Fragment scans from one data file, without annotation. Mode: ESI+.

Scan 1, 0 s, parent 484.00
(154.977) 70, (215.024) 336, (272.073) 999, (326.912) 464, (327.914) 661, (385.117) 48, (438.133) 42, (466.126) 345

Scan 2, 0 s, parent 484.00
(154.988) 71, (215.022) 327, (272.073) 999, (326.925) 414, (327.915) 614, (385.134) 42, (438.154) 44, (466.138) 338

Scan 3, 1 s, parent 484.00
(154.992) 76, (215.038) 335, (272.076) 999, (326.936) 406, (327.918) 603, (385.152) 50, (438.168) 42, (466.141) 344

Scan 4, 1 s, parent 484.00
(154.987) 77, (215.022) 319, (272.076) 999, (326.928) 394, (327.921) 560, (385.124) 49, (438.146) 41, (466.125) 331

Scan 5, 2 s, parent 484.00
(154.998) 74, (215.038) 322, (272.088) 999, (326.941) 399, (327.929) 595, (385.151) 48, (438.166) 44, (466.142) 341

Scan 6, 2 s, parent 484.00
(154.979) 74, (215.019) 327, (272.080) 999, (326.909) 420, (327.918) 609, (385.141) 47, (438.143) 41, (466.125) 339

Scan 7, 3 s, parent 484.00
(155.014) 73, (215.057) 324, (272.115) 999, (326.949) 401, (327.963) 590, (385.185) 46, (438.199) 44, (466.185) 351

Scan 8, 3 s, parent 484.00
(155.017) 77, (215.054) 325, (272.107) 999, (326.939) 422, (327.938) 630, (367.164) 41, (385.151) 46, (438.205) 41, (466.169) 332

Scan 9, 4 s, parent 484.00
(154.985) 74, (215.027) 318, (272.073) 999, (326.924) 489, (327.925) 687, (385.146) 48, (438.163) 47, (466.151) 346

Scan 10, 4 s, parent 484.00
(154.990) 67, (215.028) 320, (272.081) 999, (326.922) 475, (327.906) 662, (385.134) 45, (438.162) 43, (466.127) 330

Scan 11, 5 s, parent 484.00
(154.983) 73, (215.031) 333, (272.087) 999, (326.939) 469, (327.933) 677, (385.164) 46, (438.189) 42, (466.142) 342

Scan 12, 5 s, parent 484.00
(154.987) 73, (215.017) 334, (272.065) 999, (326.919) 423, (327.916) 594, (385.158) 49, (438.158) 46, (466.130) 334

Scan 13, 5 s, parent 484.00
(154.994) 75, (215.035) 322, (272.083) 999, (326.941) 370, (327.928) 542, (367.164) 43, (385.155) 46, (438.184) 43, (466.123) 333

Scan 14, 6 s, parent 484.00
(155.011) 76, (215.049) 331, (272.089) 999, (326.949) 412, (327.934) 599, (385.165) 44, (438.184) 42, (466.167) 337

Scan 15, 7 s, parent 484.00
(154.999) 72, (215.050) 330, (272.094) 999, (326.937) 393, (327.950) 575, (367.169) 42, (385.183) 49, (438.186) 44, (466.176) 350

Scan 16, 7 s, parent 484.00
(154.992) 78, (215.023) 328, (272.072) 999, (326.925) 352, (327.919) 527, (385.141) 45, (438.154) 41, (466.128) 327

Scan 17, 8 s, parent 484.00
(155.002) 74, (215.054) 329, (272.091) 999, (326.935) 321, (327.938) 481, (385.155) 48, (438.185) 41, (466.170) 344

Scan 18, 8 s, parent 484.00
(154.972) 77, (215.014) 320, (272.067) 999, (326.908) 333, (327.905) 480, (385.125) 46, (438.151) 40, (466.123) 336

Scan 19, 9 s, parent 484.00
(154.982) 77, (215.015) 319, (272.072) 999, (326.907) 332, (327.906) 458, (385.126) 48, (438.142) 45, (466.115) 328

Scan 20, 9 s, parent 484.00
(154.970) 75, (215.017) 328, (272.068) 999, (326.917) 344, (327.919) 497, (385.120) 45, (438.159) 42, (466.121) 342

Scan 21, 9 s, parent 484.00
(155.011) 77, (215.050) 323, (272.103) 999, (326.947) 341, (327.942) 513, (385.188) 48, (438.198) 45, (466.180) 349

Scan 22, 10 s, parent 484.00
(154.998) 71, (215.034) 324, (272.072) 999, (326.919) 336, (327.931) 488, (367.155) 40, (385.142) 51, (466.158) 344

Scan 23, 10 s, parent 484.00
(154.976) 75, (215.030) 328, (272.078) 999, (326.925) 361, (327.921) 553, (367.163) 41, (385.142) 45, (438.163) 41, (466.148) 351

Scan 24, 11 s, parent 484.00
(154.982) 74, (215.031) 326, (272.075) 999, (326.920) 394, (327.923) 576, (385.144) 47, (438.178) 41, (466.143) 328

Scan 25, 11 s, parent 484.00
(154.996) 73, (215.027) 319, (272.077) 999, (326.935) 428, (327.926) 619, (385.159) 46, (438.169) 48, (466.133) 328

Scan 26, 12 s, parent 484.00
(154.979) 74, (215.045) 317, (272.077) 999, (326.922) 393, (327.929) 580, (385.144) 43, (438.146) 43, (466.141) 327

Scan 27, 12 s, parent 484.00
(155.007) 73, (215.034) 327, (272.083) 999, (326.947) 386, (327.944) 562, (385.150) 45, (438.193) 44, (466.119) 331

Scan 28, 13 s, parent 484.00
(154.977) 72, (215.031) 320, (272.095) 999, (326.927) 379, (327.927) 544, (385.156) 50, (438.159) 41, (466.141) 331

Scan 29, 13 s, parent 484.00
(154.986) 74, (215.034) 310, (272.078) 999, (326.929) 397, (327.928) 557, (385.160) 45, (438.161) 47, (466.142) 346

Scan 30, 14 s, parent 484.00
(154.983) 78, (215.028) 333, (272.072) 999, (326.932) 400, (327.921) 585, (385.133) 47, (438.187) 45, (466.141) 345

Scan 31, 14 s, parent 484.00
(154.985) 73, (215.030) 330, (272.080) 999, (326.936) 368, (327.930) 548, (385.138) 47, (438.185) 43, (466.148) 337

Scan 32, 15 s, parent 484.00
(155.008) 77, (215.050) 320, (272.102) 999, (326.945) 411, (327.944) 600, (385.148) 42, (438.174) 40, (466.138) 334

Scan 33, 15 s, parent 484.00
(154.990) 71, (215.024) 325, (272.090) 999, (326.934) 382, (327.931) 546, (385.128) 45, (438.172) 40, (466.158) 340

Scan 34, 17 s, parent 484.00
(154.978) 73, (215.031) 315, (272.087) 999, (326.942) 366, (327.926) 538, (385.156) 43, (438.178) 44, (466.152) 348

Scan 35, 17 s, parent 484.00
(155.017) 74, (215.049) 326, (272.101) 999, (326.948) 340, (327.939) 514, (385.183) 46, (438.176) 43, (466.171) 338

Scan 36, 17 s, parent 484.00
(155.004) 70, (215.052) 326, (272.086) 999, (326.933) 369, (327.948) 526, (385.179) 48, (438.186) 47, (466.170) 352

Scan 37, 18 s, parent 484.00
(154.996) 73, (215.049) 329, (272.083) 999, (326.925) 460, (327.928) 681, (385.140) 45, (438.177) 42, (466.119) 334

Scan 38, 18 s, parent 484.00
(154.998) 80, (215.032) 324, (272.084) 999, (326.939) 370, (327.930) 542, (385.119) 48, (438.189) 44, (466.161) 351

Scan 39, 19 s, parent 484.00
(154.986) 78, (215.020) 322, (272.069) 999, (326.925) 295, (327.914) 444, (385.132) 49, (438.167) 48, (466.136) 345

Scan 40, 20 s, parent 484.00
(154.993) 77, (215.030) 320, (272.075) 999, (326.936) 341, (327.934) 493, (385.145) 45, (438.184) 42, (466.154) 335

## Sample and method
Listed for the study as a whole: Serratia, Stenotrophomonas, Pantoea, Xenorhabdus
Instrument: LTQ Velos
Study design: Bacteria isolated from the guts of cycad-feeding insects were screened for siderophores, including desferrioxamines, by GNPS molecular networking. Cultures were grown with and without ferric iron and HPLC-pooled peaks were analysed. The study compares siderophore chemistry across the genera Serratia, Pantoea and Stenotrophomonas.
Material: bacterial culture extract
Data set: Desferrioxamine from 9 bacteria in insects that feed from cycads
